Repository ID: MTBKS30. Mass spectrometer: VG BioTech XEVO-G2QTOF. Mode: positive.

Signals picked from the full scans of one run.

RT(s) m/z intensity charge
14 141.957 5.5e1 -
15 97.970 1.1e2 -
23 141.959 4.5e1 -
28 141.956 5.3e1 -
36 97.970 3.5e1 -
77 132.137 5.3e2 -
104 333.138 5.2e1 -
104 108.082 2.0e2 -
104 152.070 1.2e2 -
105 332.138 2.4e2 -
109 121.065 1.5e3 -
127 234.116 1.1e2 -
128 607.240 6.5e1 -
130 163.040 7.7e2 -
130 164.038 1.8e2 -
132 145.028 1.8e2 -
149 169.097 1.2e2 -
160 163.039 1.5e3 -
164 500.133 6.7e1 -
169 147.062 8.5e1 -
172 157.046 1.5e2 -
172 129.055 1.3e2 -
173 273.062 2.1e2 -
173 325.073 1.3e2 -
173 343.082 4.3e1 -
173 447.114 1.0e3 1
173 139.040 1.0e2 -
173 111.042 6.6e1 -
184 163.038 1.0e4 1
184 145.028 1.1e3 1
184 135.044 7.0e2 -
184 355.102 5.6e2 1
184 117.033 4.7e2 -
184 89.038 1.6e2 -
186 79.053 4.6e1 -
232 648.211 1.0e4 1
232 509.179 2.3e3 1
232 491.167 8.5e2 -
234 631.204 2.1e3 -
234 651.216 5.5e2 -
